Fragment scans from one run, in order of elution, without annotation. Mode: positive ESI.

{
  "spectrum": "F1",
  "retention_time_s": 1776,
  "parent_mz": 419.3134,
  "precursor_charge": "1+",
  "mz_array": [275.126, 401.299, 127.049, 293.141, 149.078, 249.187, 374.244, 356.299, 402.301, 383.304, 363.224, 357.258, 361.179, 377.369],
  "intensity_array": [1000, 459, 422, 339, 148, 62, 62, 53, 48, 47, 45, 43, 42, 40]
}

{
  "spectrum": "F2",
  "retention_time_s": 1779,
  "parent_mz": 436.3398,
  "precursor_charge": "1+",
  "mz_array": [100.112, 149.022, 98.983, 251.046, 259.923, 377.336, 285.730],
  "intensity_array": [1000, 445, 183, 53, 47, 45, 43]
}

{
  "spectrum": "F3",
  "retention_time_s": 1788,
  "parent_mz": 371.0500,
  "mz_array": [328.938, 259.109, 355.013, 353.111, 194.940, 241.088, 128.926, 146.988, 294.929, 310.966],
  "intensity_array": [1000, 442, 435, 219, 179, 161, 156, 122, 120, 110]
}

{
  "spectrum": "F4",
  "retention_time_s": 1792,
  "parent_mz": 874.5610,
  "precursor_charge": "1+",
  "mz_array": [702.566, 824.733, 842.726, 856.704, 756.671, 689.698, 806.670, 838.782, 184.039, 787.684, 815.588, 622.500, 524.508, 678.595, 676.649, 703.541],
  "intensity_array": [1000, 800, 675, 664, 492, 375, 264, 176, 137, 68, 61, 56, 53, 50, 41, 41]
}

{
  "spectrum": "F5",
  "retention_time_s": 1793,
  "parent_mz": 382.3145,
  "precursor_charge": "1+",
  "mz_array": [103.058, 175.041, 364.299, 337.302, 365.370, 322.300, 346.412, 324.314, 323.395, 222.259],
  "intensity_array": [1000, 644, 476, 307, 235, 91, 70, 69, 67, 48]
}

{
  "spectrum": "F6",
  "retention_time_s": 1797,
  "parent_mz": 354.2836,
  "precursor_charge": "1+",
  "mz_array": [103.047, 175.111, 337.259, 336.395],
  "intensity_array": [1000, 754, 330, 107]
}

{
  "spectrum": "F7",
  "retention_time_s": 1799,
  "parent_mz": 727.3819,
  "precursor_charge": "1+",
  "mz_array": [669.345, 629.633, 654.479, 709.590, 667.722, 607.767, 670.077, 586.727, 671.191],
  "intensity_array": [1000, 715, 406, 183, 88, 72, 66, 62, 44]
}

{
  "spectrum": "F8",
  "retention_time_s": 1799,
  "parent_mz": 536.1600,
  "mz_array": [299.060, 281.050, 149.044, 344.975, 415.034, 359.027, 417.855, 167.055, 221.083, 223.062, 341.016, 326.964, 225.042, 476.870, 239.093, 147.065, 320.917, 358.842],
  "intensity_array": [1000, 741, 636, 294, 280, 148, 148, 137, 125, 94, 90, 88, 70, 69, 66, 49, 42, 41]
}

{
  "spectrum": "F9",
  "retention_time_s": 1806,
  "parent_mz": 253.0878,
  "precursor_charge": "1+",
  "mz_array": [235.204, 210.978, 195.040, 192.997, 217.219, 197.092, 169.143, 225.141, 207.266, 179.208, 165.171, 177.044],
  "intensity_array": [1000, 715, 644, 167, 165, 73, 71, 68, 63, 56, 45, 43]
}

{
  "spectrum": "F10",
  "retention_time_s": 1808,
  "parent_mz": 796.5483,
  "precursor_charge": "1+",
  "mz_array": [778.598, 183.989, 655.592, 737.503, 611.635, 779.720, 760.648, 637.596, 740.562],
  "intensity_array": [1000, 277, 231, 147, 53, 52, 51, 49, 48]
}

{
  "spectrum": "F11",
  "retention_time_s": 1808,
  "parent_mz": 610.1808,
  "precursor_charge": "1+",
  "mz_array": [285.008, 355.068, 221.083, 149.044, 299.061, 281.050, 400.983, 239.094, 266.997, 418.993, 344.974, 167.054, 225.042, 415.034, 184.072, 268.977, 326.963],
  "intensity_array": [1000, 743, 537, 424, 416, 289, 226, 220, 169, 165, 133, 101, 87, 62, 56, 55, 43]
}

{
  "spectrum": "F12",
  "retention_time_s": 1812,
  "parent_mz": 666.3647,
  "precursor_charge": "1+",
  "mz_array": [621.308, 509.183, 565.246, 335.176, 453.121, 279.113, 271.205, 433.152],
  "intensity_array": [1000, 410, 125, 97, 93, 88, 70, 66]
}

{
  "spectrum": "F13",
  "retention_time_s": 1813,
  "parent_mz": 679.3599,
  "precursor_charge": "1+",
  "mz_array": [661.522, 184.093, 618.548, 623.565, 643.525, 573.628, 660.833, 606.213, 608.276, 581.472, 494.589, 634.559, 619.495, 563.773, 662.610, 647.390, 616.703, 587.643, 597.315, 353.229, 588.793, 426.281, 463.474, 564.507, 622.526, 391.314, 469.292, 556.586],
  "intensity_array": [1000, 899, 446, 351, 307, 295, 284, 281, 241, 206, 190, 189, 187, 185, 163, 160, 155, 149, 148, 130, 129, 128, 110, 99, 95, 90, 86, 84]
}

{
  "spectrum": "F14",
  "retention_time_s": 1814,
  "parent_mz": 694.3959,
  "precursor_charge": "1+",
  "mz_array": [621.448, 676.549, 509.438, 551.680, 675.633, 677.528, 631.454, 649.606, 613.625, 622.505, 635.450, 637.458, 184.049, 461.485, 650.632, 565.426, 605.466, 633.639, 608.359, 658.784],
  "intensity_array": [1000, 363, 204, 202, 159, 139, 130, 122, 113, 107, 59, 56, 52, 52, 51, 50, 47, 45, 43, 42]
}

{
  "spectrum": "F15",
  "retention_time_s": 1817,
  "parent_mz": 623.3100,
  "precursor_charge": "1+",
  "mz_array": [623.314, 434.156, 433.152, 435.158, 244.996, 147.116, 378.093, 377.090, 148.119, 321.027, 295.108, 239.045, 296.112, 189.163, 190.166, 223.051],
  "intensity_array": [1000, 676, 411, 199, 121, 120, 85, 84, 57, 51, 39, 38, 36, 35, 28, 28]
}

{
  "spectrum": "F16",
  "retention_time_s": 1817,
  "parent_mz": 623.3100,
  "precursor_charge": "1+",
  "mz_array": [434.192, 433.199, 435.161, 566.348, 510.239, 567.307, 378.115, 377.113, 511.250, 454.171, 352.164, 321.017, 509.246, 295.103, 453.152, 280.099, 279.073, 351.169, 296.096],
  "intensity_array": [1000, 626, 235, 232, 177, 137, 107, 103, 83, 67, 67, 58, 55, 46, 43, 43, 43, 42, 41]
}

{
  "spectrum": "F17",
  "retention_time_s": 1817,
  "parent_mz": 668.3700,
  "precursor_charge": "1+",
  "mz_array": [623.313, 511.188, 622.308, 510.185, 567.250, 434.153, 455.126, 454.120, 336.180],
  "intensity_array": [1000, 263, 148, 130, 78, 64, 62, 52, 46]
}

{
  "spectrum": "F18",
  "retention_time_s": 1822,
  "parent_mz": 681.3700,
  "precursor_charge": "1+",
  "mz_array": [622.376, 621.476, 662.740, 663.648, 496.333, 500.546, 625.286, 427.273, 602.341, 583.460, 617.645, 664.527, 635.527, 623.467, 425.445, 354.364, 391.967, 491.412, 397.439, 633.331, 368.377, 574.783, 391.315, 340.214, 639.492, 563.399, 523.436, 609.560],
  "intensity_array": [1000, 839, 166, 165, 141, 112, 109, 101, 95, 87, 87, 81, 81, 80, 74, 62, 62, 59, 59, 55, 52, 49, 49, 49, 47, 45, 45, 44]
}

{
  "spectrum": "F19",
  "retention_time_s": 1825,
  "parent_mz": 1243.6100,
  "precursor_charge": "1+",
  "mz_array": [622.423, 621.324, 623.404, 1038.608, 907.612, 911.627, 573.590, 909.455, 891.287, 1190.710, 453.299, 750.619, 538.556, 566.455, 656.437, 1202.256],
  "intensity_array": [1000, 805, 666, 129, 123, 104, 89, 81, 76, 69, 67, 63, 63, 53, 52, 42]
}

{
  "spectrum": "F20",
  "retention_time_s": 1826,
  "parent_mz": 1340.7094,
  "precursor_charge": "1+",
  "mz_array": [720.455, 719.411, 1052.972, 1290.710, 634.367, 703.631, 834.627, 914.494, 1167.145, 390.333, 1322.256, 1242.027],
  "intensity_array": [1000, 679, 104, 89, 86, 76, 69, 57, 52, 52, 51, 41]
}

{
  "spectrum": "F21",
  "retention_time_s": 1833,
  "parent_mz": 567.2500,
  "mz_array": [567.251, 511.189, 455.127, 510.186, 273.211, 272.208, 280.117, 223.051, 215.142, 279.113, 337.182, 271.204, 216.145, 336.178, 454.124, 281.120, 224.054, 379.095, 335.175, 159.080, 378.095, 160.083, 217.148, 225.056, 397.045],
  "intensity_array": [1000, 474, 144, 126, 121, 116, 111, 91, 91, 91, 88, 83, 81, 76, 71, 67, 60, 46, 44, 40, 39, 37, 37, 22, 22]
}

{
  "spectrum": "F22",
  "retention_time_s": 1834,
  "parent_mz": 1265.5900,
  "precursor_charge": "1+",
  "mz_array": [644.381, 645.362, 643.391],
  "intensity_array": [1000, 609, 558]
}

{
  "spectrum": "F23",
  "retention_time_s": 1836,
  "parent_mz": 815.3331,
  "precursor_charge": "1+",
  "mz_array": [194.934, 630.605, 631.605, 798.625, 183.991, 797.677, 675.529, 676.518, 635.532, 636.507, 195.938, 674.491, 634.456, 629.574, 337.290, 780.672, 772.419, 771.354, 779.568, 716.592, 185.009, 757.520, 766.572, 643.500, 657.552, 756.534],
  "intensity_array": [1000, 858, 858, 800, 755, 729, 470, 323, 229, 205, 190, 182, 133, 130, 120, 92, 89, 88, 88, 80, 79, 77, 77, 69, 55, 47]
}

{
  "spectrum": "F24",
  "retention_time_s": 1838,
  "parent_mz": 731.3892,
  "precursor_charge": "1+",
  "mz_array": [183.998, 481.338, 713.693, 633.643, 546.526, 590.520, 712.969, 714.568, 686.336, 673.624, 646.540, 671.527, 722.367, 573.602, 465.312, 672.585, 184.886, 364.302, 615.671, 531.338, 482.342, 474.453],
  "intensity_array": [1000, 572, 500, 459, 222, 179, 136, 99, 92, 85, 74, 62, 60, 59, 58, 53, 53, 52, 51, 44, 44, 42]
}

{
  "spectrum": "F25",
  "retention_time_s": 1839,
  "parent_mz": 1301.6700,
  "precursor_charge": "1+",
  "mz_array": [1283.891, 1213.851, 988.578, 1127.576, 837.673, 625.499, 978.742, 1245.348, 1142.745, 1246.147, 721.635, 697.225, 681.294, 1216.668, 682.756, 1165.404, 1284.829, 1265.971, 1170.157, 942.228, 1283.058, 679.587, 994.757],
  "intensity_array": [1000, 427, 344, 331, 290, 262, 255, 245, 210, 198, 190, 187, 177, 170, 161, 152, 151, 123, 121, 106, 59, 56, 52]
}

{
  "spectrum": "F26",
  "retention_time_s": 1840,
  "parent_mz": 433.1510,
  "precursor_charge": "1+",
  "mz_array": [377.059, 320.983, 279.086, 244.924, 215.051, 222.994, 377.675],
  "intensity_array": [1000, 236, 177, 88, 61, 57, 49]
}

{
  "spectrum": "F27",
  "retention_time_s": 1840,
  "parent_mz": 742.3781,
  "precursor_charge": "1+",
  "mz_array": [184.072, 599.249, 543.187, 369.182, 684.236, 655.311, 313.119, 124.999, 668.175, 147.842, 188.885, 104.848, 643.405, 125.852, 522.541, 344.187, 387.164, 580.434],
  "intensity_array": [1000, 536, 499, 214, 188, 178, 126, 65, 52, 48, 48, 47, 45, 44, 43, 42, 42, 42]
}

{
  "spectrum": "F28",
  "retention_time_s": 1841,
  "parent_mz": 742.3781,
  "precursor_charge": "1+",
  "mz_array": [697.387, 601.615, 683.589, 724.476, 655.402, 183.952, 644.503, 599.519, 685.372],
  "intensity_array": [1000, 374, 110, 93, 90, 63, 56, 52, 46]
}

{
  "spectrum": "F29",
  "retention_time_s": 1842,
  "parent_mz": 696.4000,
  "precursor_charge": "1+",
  "mz_array": [621.372, 678.545, 511.525, 623.315, 622.449, 679.600, 651.543, 609.409, 633.543, 386.338, 305.232, 598.651, 638.720, 555.486, 606.767, 636.482, 507.385, 639.381, 677.801, 640.504, 664.373, 624.453, 653.435, 608.173, 582.488, 566.357],
  "intensity_array": [1000, 425, 393, 274, 263, 256, 163, 131, 120, 93, 89, 88, 71, 69, 66, 65, 59, 55, 54, 50, 46, 43, 42, 42, 42, 41]
}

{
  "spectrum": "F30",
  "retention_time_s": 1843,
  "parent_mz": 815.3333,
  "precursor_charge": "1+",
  "mz_array": [184.072, 195.035, 116.967, 185.076],
  "intensity_array": [1000, 638, 279, 55]
}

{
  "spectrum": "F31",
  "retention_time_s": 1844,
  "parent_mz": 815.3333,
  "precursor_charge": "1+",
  "mz_array": [195.000, 630.642, 629.663, 796.634, 797.685, 184.031, 674.536, 675.634, 634.484, 673.633],
  "intensity_array": [1000, 511, 410, 331, 230, 227, 194, 102, 96, 68]
}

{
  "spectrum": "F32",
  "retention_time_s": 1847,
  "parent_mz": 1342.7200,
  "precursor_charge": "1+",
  "mz_array": [721.911, 720.400, 1157.956, 1325.062, 750.600, 1149.389, 705.558, 1255.729, 1082.032, 901.604, 1033.897, 1307.374, 509.122, 1060.228, 659.609, 829.651, 856.763, 1036.461, 874.557, 1326.787, 1098.737, 1298.967, 1306.656, 974.223, 1325.711, 640.276, 1155.207, 1312.520],
  "intensity_array": [1000, 710, 539, 469, 425, 409, 403, 374, 359, 264, 256, 242, 224, 219, 202, 201, 200, 193, 191, 175, 154, 152, 152, 144, 138, 137, 133, 126]
}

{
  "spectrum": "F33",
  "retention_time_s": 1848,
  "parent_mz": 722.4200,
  "mz_array": [100.112, 101.115, 184.072, 623.314],
  "intensity_array": [1000, 302, 102, 50]
}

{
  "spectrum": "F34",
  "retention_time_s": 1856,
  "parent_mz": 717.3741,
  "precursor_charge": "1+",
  "mz_array": [619.687, 699.401, 659.537, 184.040, 654.485, 657.634, 610.332, 700.502, 532.357, 425.411, 681.819, 337.233, 415.234, 671.734, 574.704, 658.379, 595.848],
  "intensity_array": [1000, 387, 95, 91, 90, 86, 77, 70, 57, 50, 49, 47, 45, 43, 41, 41, 41]
}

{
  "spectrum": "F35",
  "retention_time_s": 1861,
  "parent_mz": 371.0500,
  "mz_array": [329.061, 259.155, 355.161, 195.002, 353.166, 128.989, 241.126, 147.041, 294.995, 311.097, 325.118],
  "intensity_array": [1000, 405, 242, 206, 202, 140, 137, 120, 109, 99, 44]
}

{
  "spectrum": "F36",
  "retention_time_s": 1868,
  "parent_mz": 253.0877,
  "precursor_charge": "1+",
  "mz_array": [235.158, 211.053, 195.113, 197.122, 193.009, 207.173, 236.070, 169.126],
  "intensity_array": [1000, 725, 469, 170, 131, 108, 53, 49]
}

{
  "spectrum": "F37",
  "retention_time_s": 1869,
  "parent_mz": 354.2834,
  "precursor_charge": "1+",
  "mz_array": [103.027, 175.014, 337.185, 336.255],
  "intensity_array": [1000, 700, 344, 87]
}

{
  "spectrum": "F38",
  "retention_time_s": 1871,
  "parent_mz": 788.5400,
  "mz_array": [603.614, 770.585, 183.997, 647.640],
  "intensity_array": [1000, 288, 184, 115]
}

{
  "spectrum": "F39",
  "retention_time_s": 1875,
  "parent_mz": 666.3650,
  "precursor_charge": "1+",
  "mz_array": [621.307, 509.182, 565.245, 453.120, 335.175, 279.113, 433.151, 271.204, 223.051],
  "intensity_array": [1000, 388, 127, 95, 90, 88, 63, 62, 42]
}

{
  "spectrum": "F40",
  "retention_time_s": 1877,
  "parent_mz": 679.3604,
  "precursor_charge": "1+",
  "mz_array": [661.539, 662.490, 581.523, 619.478, 184.000, 660.469, 621.536, 634.577, 494.533, 645.744, 635.810, 591.351, 616.432, 633.688, 642.716, 622.401, 592.885, 525.605, 623.657, 598.523, 267.263, 549.516, 147.080, 605.606, 643.505, 493.361, 518.522, 255.092],
  "intensity_array": [1000, 344, 309, 264, 205, 162, 161, 158, 144, 138, 111, 111, 106, 98, 96, 89, 89, 88, 88, 83, 68, 65, 64, 64, 62, 61, 61, 61]
}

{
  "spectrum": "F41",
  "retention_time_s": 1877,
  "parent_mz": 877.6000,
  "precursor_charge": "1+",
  "mz_array": [219.173, 336.190, 364.185, 184.072, 163.111, 554.356, 498.293, 470.227, 660.395],
  "intensity_array": [1000, 612, 234, 154, 104, 96, 86, 75, 43]
}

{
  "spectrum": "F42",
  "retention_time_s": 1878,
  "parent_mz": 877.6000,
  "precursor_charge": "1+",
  "mz_array": [576.331, 470.235, 632.318, 396.195, 219.127, 364.207, 558.365, 688.424, 772.570, 660.510, 526.232, 336.171, 614.508, 859.576, 554.391, 720.556, 346.178, 716.601],
  "intensity_array": [1000, 675, 449, 416, 333, 273, 271, 211, 139, 100, 94, 87, 84, 76, 73, 46, 44, 41]
}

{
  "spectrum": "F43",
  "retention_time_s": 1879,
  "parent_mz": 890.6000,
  "mz_array": [705.605, 872.706, 803.466, 831.590, 606.281, 771.719, 754.488, 858.717, 832.656, 830.527, 846.193, 704.719, 724.652, 553.409, 183.971, 840.610, 599.443, 789.654, 747.389, 363.363, 873.851, 718.551, 707.613, 854.583, 770.474, 683.822, 525.600, 809.495],
  "intensity_array": [1000, 661, 345, 279, 192, 167, 114, 114, 113, 112, 101, 97, 95, 90, 74, 74, 74, 65, 63, 61, 61, 60, 60, 58, 56, 56, 56, 55]
}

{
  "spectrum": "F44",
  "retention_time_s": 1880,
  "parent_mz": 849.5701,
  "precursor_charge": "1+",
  "mz_array": [219.173, 336.190, 364.185, 163.111, 498.294, 184.072, 470.226, 660.397, 554.357, 396.211, 346.174, 576.268],
  "intensity_array": [1000, 474, 291, 189, 108, 103, 102, 69, 59, 53, 46, 45]
}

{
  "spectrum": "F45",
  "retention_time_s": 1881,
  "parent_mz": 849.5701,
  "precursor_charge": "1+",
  "mz_array": [576.262, 558.241, 632.298, 776.551, 614.359, 832.587, 396.124, 470.224, 688.358, 219.096, 720.432, 831.611, 364.176, 775.831, 526.243, 664.393],
  "intensity_array": [1000, 918, 644, 638, 590, 562, 414, 402, 324, 272, 265, 185, 125, 118, 118, 43]
}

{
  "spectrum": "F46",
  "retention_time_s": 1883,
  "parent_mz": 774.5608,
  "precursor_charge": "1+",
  "mz_array": [756.646, 184.034, 633.536, 589.521, 757.628],
  "intensity_array": [1000, 144, 108, 98, 50]
}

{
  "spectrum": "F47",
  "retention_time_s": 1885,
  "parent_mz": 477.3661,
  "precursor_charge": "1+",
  "mz_array": [460.300, 459.483, 370.244, 403.288, 419.344, 345.303, 421.293, 440.824, 417.318, 295.272, 401.391, 393.145, 431.787, 165.185, 123.108, 181.114, 255.185, 447.121, 265.188, 221.138, 414.405, 432.441, 363.761, 139.103],
  "intensity_array": [1000, 580, 196, 159, 122, 91, 74, 73, 67, 63, 55, 54, 53, 53, 51, 48, 47, 45, 44, 43, 43, 42, 41, 40]
}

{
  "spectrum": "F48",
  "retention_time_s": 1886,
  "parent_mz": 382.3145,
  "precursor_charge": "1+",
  "mz_array": [103.125, 175.098, 364.359, 337.377],
  "intensity_array": [1000, 484, 364, 304]
}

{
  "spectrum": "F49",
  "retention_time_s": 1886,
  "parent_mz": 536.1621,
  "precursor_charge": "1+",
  "mz_array": [299.060, 281.050, 149.044, 415.035, 344.975, 359.027, 167.054, 221.083, 223.062, 341.016, 326.964, 476.869, 239.094, 225.041],
  "intensity_array": [1000, 796, 597, 469, 235, 157, 129, 122, 118, 102, 68, 54, 49, 46]
}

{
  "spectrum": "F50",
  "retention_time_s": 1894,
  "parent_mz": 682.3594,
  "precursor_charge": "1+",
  "mz_array": [581.239, 637.301, 525.176, 319.225, 184.073],
  "intensity_array": [1000, 583, 199, 82, 55]
}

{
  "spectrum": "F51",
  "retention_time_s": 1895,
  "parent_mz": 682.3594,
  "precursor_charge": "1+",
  "mz_array": [637.410, 364.296, 497.492, 664.483, 619.593, 319.301],
  "intensity_array": [1000, 190, 129, 88, 77, 42]
}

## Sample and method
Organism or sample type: Mus musculus
Acquired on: LTQ Orbitrap Velos
Sample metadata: time: 1 days; method: lipidomics LC-MS/MS positive mode, LTQ Orbitrap Velos; material: lung
Dataset: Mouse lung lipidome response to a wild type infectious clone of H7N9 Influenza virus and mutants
